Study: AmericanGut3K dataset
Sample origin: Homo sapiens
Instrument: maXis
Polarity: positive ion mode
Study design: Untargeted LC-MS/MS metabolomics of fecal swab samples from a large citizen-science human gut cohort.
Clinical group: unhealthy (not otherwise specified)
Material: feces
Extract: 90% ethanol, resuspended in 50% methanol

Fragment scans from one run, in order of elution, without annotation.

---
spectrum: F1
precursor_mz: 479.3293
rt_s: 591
mz: [85.098,98.983,116.998,124.936,145.099,160.079,197.190,242.292,266.282,267.170,277.208,283.176,311.138,329.159,416.189,435.366,436.095,459.252,476.336,476.484,477.395,479.324]
intensity: [50,999,92,50,60,53,47,32,52,174,33,48,110,27,28,68,32,38,33,45,27,754]

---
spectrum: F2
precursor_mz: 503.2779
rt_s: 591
mz: [81.034,87.036,117.094,136.117,165.094,166.089,179.141,185.156,234.183,296.213,311.292,354.229,385.263,399.237,415.281,455.430,457.279,484.085,498.567,499.348,501.043,501.262,501.342,501.465,501.539,503.283]
intensity: [43,39,51,39,39,48,37,36,37,32,42,63,31,54,46,26,79,25,28,26,32,39,133,42,36,999]

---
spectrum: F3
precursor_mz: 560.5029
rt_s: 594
mz: [79.052,110.032,123.093,124.086,183.066,203.094,237.169,250.219,262.243,282.275,297.104,310.312,311.299,312.297,314.321,372.161,410.862,419.229,469.316,515.314,516.308,517.340,537.366,557.439,557.541,558.432,558.479,560.507]
intensity: [59,87,80,274,66,52,40,64,66,52,64,40,50,40,45,57,76,45,52,146,38,59,69,92,52,40,78,999]

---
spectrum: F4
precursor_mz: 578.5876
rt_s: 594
mz: [81.030,121.068,157.120,172.175,182.188,184.173,212.143,241.227,246.140,265.166,265.875,266.284,267.288,268.293,280.270,282.280,283.254,284.303,285.299,312.323,313.338,381.167,405.174,436.242,441.849,534.976,557.575,559.354,559.793,560.463,560.574,561.587,562.558,575.344,575.413,576.387]
intensity: [49,71,122,64,91,44,108,44,42,47,47,999,201,98,76,66,76,71,42,313,51,59,54,51,51,42,59,73,88,51,174,240,81,78,191,137]

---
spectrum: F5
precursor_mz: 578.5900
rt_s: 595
mz: [98.983,139.077,169.188,192.101,201.106,221.135,249.257,255.239,266.248,266.286,267.288,292.208,309.329,310.315,312.323,409.176,453.326,468.405,474.053,526.794,532.526,534.987,560.316,560.576,561.583,563.522,563.564,575.307,575.373,575.421,575.515,575.974,576.318,576.420,576.639,578.592]
intensity: [70,68,49,58,61,49,72,68,47,729,233,49,54,49,219,61,49,56,49,61,49,51,49,191,65,56,56,72,56,221,84,49,84,133,54,999]

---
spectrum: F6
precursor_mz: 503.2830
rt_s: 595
mz: [168.072,205.149,211.090,240.276,255.207,264.263,335.215,371.242,385.255,399.241,437.195,457.266,463.232,474.934,484.200,487.456,500.439,501.338,501.381,503.285]
intensity: [38,68,50,52,44,112,48,72,60,76,42,110,46,48,66,50,50,100,201,999]

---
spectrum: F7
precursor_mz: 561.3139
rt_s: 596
mz: [84.079,107.086,109.106,118.086,124.083,124.118,264.266,265.271,282.276,293.697,310.304,319.061,433.289,457.277,469.314,469.651,473.178,479.316,486.104,515.000,515.310,517.327,521.020,524.447,544.445,545.513,546.526,547.348,558.350,559.240,559.384,559.448,559.509]
intensity: [43,41,51,43,53,33,106,39,132,51,230,59,33,37,33,49,37,79,57,39,114,33,39,51,33,57,254,41,81,51,999,47,163]

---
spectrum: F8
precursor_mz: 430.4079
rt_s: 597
mz: [81.065,98.984,119.084,147.114,151.150,222.116,225.037,299.028,365.696,381.377,385.185,427.304,428.306]
intensity: [253,483,659,242,220,231,242,220,209,275,318,362,999]

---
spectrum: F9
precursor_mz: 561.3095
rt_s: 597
mz: [84.042,124.085,164.080,229.780,250.245,252.273,255.178,262.133,262.254,263.247,264.271,280.267,282.280,310.322,312.322,327.338,337.288,339.251,373.222,399.317,457.291,467.739,469.303,513.327,515.314,517.330,528.526,529.393,532.865,546.527,549.900,558.397,558.813,559.215,559.381,559.523]
intensity: [75,94,45,47,49,88,73,51,122,37,63,126,80,82,43,39,59,49,49,43,43,43,84,57,214,45,73,59,49,196,59,49,43,55,999,379]

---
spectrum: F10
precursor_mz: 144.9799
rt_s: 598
mz: [121.849,121.964,123.959,131.962,144.983]
intensity: [25,999,31,180,236]

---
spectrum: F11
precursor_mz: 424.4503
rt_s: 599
mz: [88.050,175.149,200.141,200.198,256.265,336.323,355.395,363.174,377.335,408.378,424.455]
intensity: [52,71,42,50,35,60,44,69,44,44,999]

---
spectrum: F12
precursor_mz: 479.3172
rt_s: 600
mz: [98.983,116.993,135.008,135.102,197.062,240.960,267.175,283.166,311.134,313.156,329.144,361.377,393.181,421.197,435.355,436.122,436.376,439.007]
intensity: [999,118,126,93,88,93,88,80,131,80,67,80,110,93,126,164,206,110]

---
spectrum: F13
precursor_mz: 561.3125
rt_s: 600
mz: [87.033,124.089,125.081,130.065,189.078,189.164,226.117,239.169,243.181,244.264,246.115,252.263,256.135,259.252,271.151,281.293,282.277,283.257,310.299,312.290,364.220,391.771,394.228,412.032,459.270,473.276,479.002,479.291,480.325,504.292,542.633,546.522,558.457,559.382,559.460,559.528]
intensity: [53,46,30,44,46,42,56,39,47,35,42,49,33,56,49,75,84,35,61,63,32,53,42,33,40,40,33,33,33,35,33,54,67,999,81,121]

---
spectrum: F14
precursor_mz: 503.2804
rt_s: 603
mz: [81.030,117.957,135.118,155.090,168.078,179.109,199.146,255.138,284.267,285.129,290.964,313.181,335.152,338.134,360.992,396.271,399.240,445.265,454.124,457.278,495.851,500.982,501.341,501.378,501.416,501.532,503.283]
intensity: [58,60,78,40,64,78,58,74,40,42,52,52,32,40,38,56,44,34,56,78,32,44,127,66,54,48,999]

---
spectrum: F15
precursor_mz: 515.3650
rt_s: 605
mz: [82.062,116.068,128.068,133.086,182.168,256.260,307.113,345.843,411.281,437.363,440.415,469.319,469.378,474.999,496.469,502.514,510.330,512.345,512.406,512.703,512.784,513.187,513.247,513.340,513.398,513.506]
intensity: [438,561,333,456,631,456,421,368,649,456,561,631,333,561,315,315,386,561,333,491,386,298,298,999,508,649]

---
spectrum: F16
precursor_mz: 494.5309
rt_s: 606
mz: [98.982,124.080,126.029,158.962,161.138,165.993,203.123,207.127,239.153,249.926,267.148,268.296,270.313,323.353,364.289,364.791,367.062,381.793,447.242,457.334,492.507,494.534]
intensity: [155,78,97,50,67,61,92,67,53,64,56,64,61,72,100,58,44,97,64,122,75,999]

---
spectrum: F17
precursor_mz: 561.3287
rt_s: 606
mz: [100.071,124.088,127.086,131.085,163.109,184.233,184.886,197.115,205.127,233.166,282.286,283.276,284.279,295.200,299.313,310.295,311.292,327.148,445.239,459.319,473.256,500.213,515.253,515.303,519.269,533.956,536.999,541.428,542.484,546.525,558.456,558.565,559.381,559.515,561.325]
intensity: [31,54,27,23,48,21,22,39,44,40,84,23,61,48,22,31,23,26,36,38,22,26,25,47,52,41,26,27,35,22,30,53,683,141,999]

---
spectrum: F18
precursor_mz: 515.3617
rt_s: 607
mz: [84.042,89.059,97.101,123.041,125.127,195.212,205.114,252.183,275.280,300.231,312.811,333.154,370.977,427.274,437.371,449.247,461.403,469.341,512.416,512.525,513.408,513.524,515.356]
intensity: [51,47,45,67,45,56,43,51,38,43,43,45,56,43,34,45,31,51,38,34,49,47,999]

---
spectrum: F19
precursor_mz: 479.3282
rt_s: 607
mz: [98.986,116.992,133.101,140.013,267.175,268.174,299.201,311.132,312.138,329.143,412.284,431.374,435.357,436.365,437.340,476.276,477.287,479.325]
intensity: [394,151,55,86,89,89,52,123,52,50,47,60,50,73,47,57,44,999]

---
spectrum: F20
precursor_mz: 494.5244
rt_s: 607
mz: [87.040,98.983,115.077,165.183,185.006,226.888,228.236,242.278,267.176,267.816,269.299,270.276,271.316,276.006,277.813,322.971,323.168,327.111,364.166,403.232,412.471,422.196,422.388,435.234,453.799,454.342,457.334,491.485,492.461,494.529]
intensity: [85,266,99,135,85,69,76,187,171,79,85,66,59,72,95,85,122,53,59,82,122,56,53,69,62,66,89,72,56,999]

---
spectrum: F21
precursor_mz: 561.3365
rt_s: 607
mz: [133.975,203.067,203.102,210.205,217.125,219.261,279.231,282.277,283.275,293.218,302.953,310.298,311.277,313.209,315.375,327.124,337.206,362.782,403.110,429.371,449.970,457.229,457.279,458.272,515.310,541.357,543.406,544.378,553.000,553.414,555.705,558.349,558.458,558.861,559.383,559.519]
intensity: [49,28,29,38,69,34,41,67,34,54,34,28,38,51,54,47,44,39,38,33,28,31,93,87,142,28,28,33,39,36,29,34,47,42,999,232]

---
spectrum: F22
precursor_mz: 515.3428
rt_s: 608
mz: [137.076,200.951,271.156,304.231,308.811,319.210,342.247,390.456,411.267,415.052,431.240,441.235,448.902,469.319,470.283,470.304,496.365,512.265,513.342,513.382,513.499]
intensity: [574,468,446,468,978,510,425,574,468,425,659,489,425,999,446,446,425,383,468,531,361]

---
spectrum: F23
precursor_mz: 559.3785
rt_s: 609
mz: [101.093,107.082,124.086,131.066,145.090,162.091,165.090,203.093,203.124,216.919,227.198,248.242,292.153,302.171,310.966,311.293,312.299,349.264,369.230,415.139,415.230,457.274,469.309,515.176,515.329,521.359,532.540,543.536,556.309,556.362,556.996,557.234,557.369,557.421,557.451,559.386]
intensity: [44,81,65,63,41,46,65,72,122,54,46,50,91,52,52,170,52,91,70,61,102,91,48,70,122,65,52,54,57,96,48,44,131,83,104,999]

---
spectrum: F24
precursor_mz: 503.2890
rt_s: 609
mz: [98.983,135.118,177.160,211.209,283.267,306.330,367.215,383.271,387.328,399.233,437.374,438.006,457.276,458.277,500.342,500.456,501.088,501.344,501.377,501.526,503.285]
intensity: [40,36,28,34,34,55,48,25,46,31,40,28,136,57,28,30,43,67,39,30,999]

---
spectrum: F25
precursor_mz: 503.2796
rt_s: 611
mz: [98.985,135.119,168.083,339.063,365.135,417.149,457.282,457.978,458.266,470.249,496.833,501.243,501.301,501.363,503.283]
intensity: [28,40,47,28,25,34,114,30,35,60,24,37,38,65,999]

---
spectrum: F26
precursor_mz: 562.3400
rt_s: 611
mz: [166.099,263.267,280.267,281.300,282.286,283.258,309.332,310.307,331.162,353.239,354.983,411.064,458.258,479.321,480.323,515.323,518.301,556.665,558.315,558.596,559.322,559.380,559.457,559.509,560.121,560.385,560.490]
intensity: [33,33,61,49,49,41,57,150,45,37,33,53,41,31,43,43,47,43,72,37,49,999,74,207,33,217,35]

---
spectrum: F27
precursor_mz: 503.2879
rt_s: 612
mz: [295.817,399.241,445.262,457.275,458.282,472.878,487.242,500.456,501.343,501.420,501.505,503.283]
intensity: [25,27,28,117,91,53,38,27,41,28,28,999]

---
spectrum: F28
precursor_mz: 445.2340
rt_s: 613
mz: [95.081,110.033,187.031,193.121,205.113,298.247,341.216,342.148,399.207,399.238,443.109,443.213,443.329]
intensity: [138,96,96,203,132,144,174,144,150,96,138,239,999]

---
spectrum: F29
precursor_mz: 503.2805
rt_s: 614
mz: [146.067,168.075,170.116,219.200,249.132,305.170,399.230,437.184,438.201,457.276,458.281,501.282,501.341,501.443,503.283]
intensity: [42,45,32,36,44,47,36,31,28,131,65,79,113,40,999]

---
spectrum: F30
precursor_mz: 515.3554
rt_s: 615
mz: [83.083,111.084,258.151,279.068,283.266,337.812,357.355,369.217,385.217,403.242,411.278,435.898,446.983,490.143,499.416,512.407,512.467,512.525,513.382,513.432,513.499,515.355]
intensity: [45,74,49,38,49,38,58,49,45,40,63,36,58,40,56,40,40,43,69,45,78,999]

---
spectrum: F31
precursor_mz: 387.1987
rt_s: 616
mz: [80.947,192.133,286.724,329.001,341.196,342.200,368.392,385.260,385.305,385.428,387.199]
intensity: [45,40,40,58,187,40,38,247,102,55,999]

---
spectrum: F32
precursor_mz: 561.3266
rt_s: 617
mz: [124.089,125.081,150.127,239.023,283.284,284.048,310.302,327.342,330.852,393.758,409.897,436.462,503.038,511.990,515.317,516.333,539.779,549.819,558.364,558.763,559.022,559.209,559.257,559.384,559.463,559.516,561.326]
intensity: [115,37,27,48,51,30,107,32,46,58,37,34,38,66,190,26,42,58,26,27,29,30,32,953,72,243,999]

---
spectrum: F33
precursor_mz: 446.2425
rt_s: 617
mz: [107.964,116.063,145.099,155.068,170.056,185.010,281.057,295.186,350.925,360.023,364.983,365.157,375.203,379.240,399.232,400.237,400.813,401.101,404.964,443.309,443.341,444.343,446.239]
intensity: [202,218,252,168,269,227,176,227,243,151,176,269,143,193,403,151,143,151,202,193,605,344,999]

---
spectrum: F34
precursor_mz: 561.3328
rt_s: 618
mz: [95.085,124.091,133.087,139.075,165.090,168.074,194.852,222.141,238.117,272.200,282.273,299.300,310.309,324.275,393.209,411.280,413.294,446.292,449.944,473.280,491.005,504.323,515.320,516.317,516.771,517.328,533.314,544.325,558.852,559.294,559.381,559.521,559.626,561.325]
intensity: [24,65,37,25,29,28,31,36,23,52,40,37,70,24,40,29,24,28,23,27,33,39,116,23,36,36,27,33,35,43,573,177,36,999]

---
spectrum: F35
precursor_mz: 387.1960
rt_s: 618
mz: [109.061,203.022,227.073,243.029,273.305,322.312,324.320,325.237,341.193,344.971,371.234,385.256,385.286,387.197]
intensity: [29,37,29,26,26,31,37,32,149,31,55,186,108,999]

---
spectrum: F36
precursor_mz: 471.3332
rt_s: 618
mz: [233.908,284.169,293.196,316.790,336.273,354.171,419.007,454.253,455.379,469.404,469.426,471.331]
intensity: [72,69,64,42,82,67,54,52,47,42,59,999]

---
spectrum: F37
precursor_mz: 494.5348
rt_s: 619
mz: [89.062,98.982,152.064,158.960,187.036,256.260,260.112,267.169,303.809,308.804,312.309,328.720,337.215,352.291,354.800,409.218,430.973,435.366,436.310,436.358,437.191,450.188,453.947,457.336,460.819,472.240,475.833,477.174,489.704,489.800,492.505,494.528]
intensity: [55,122,85,100,100,67,76,76,70,119,82,64,52,76,52,61,67,110,67,52,79,55,76,104,55,85,122,88,55,116,116,999]

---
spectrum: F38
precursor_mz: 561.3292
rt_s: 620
mz: [115.963,125.090,134.075,204.146,223.056,256.179,273.752,281.247,282.278,284.290,310.305,396.344,401.207,411.279,457.276,479.327,493.219,515.316,516.324,518.967,522.140,528.993,557.196,558.332,558.540,559.116,559.289,559.381,559.515,559.598,561.325]
intensity: [24,34,42,26,34,30,28,24,24,28,29,61,41,32,32,41,26,65,47,21,28,37,43,33,26,24,32,999,220,43,961]

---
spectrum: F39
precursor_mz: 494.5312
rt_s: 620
mz: [87.044,90.979,98.980,126.105,155.067,162.114,194.962,203.130,270.284,283.192,327.309,376.219,426.788,427.781,491.540,492.292,492.555,494.531]
intensity: [114,277,530,114,114,147,151,130,139,126,139,77,118,65,69,143,69,999]

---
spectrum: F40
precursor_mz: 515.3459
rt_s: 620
mz: [84.042,85.099,163.143,176.966,205.106,293.028,295.080,330.040,469.297,470.909,478.512,508.463,513.239,513.473]
intensity: [485,685,771,942,657,628,543,799,543,457,799,457,743,999]
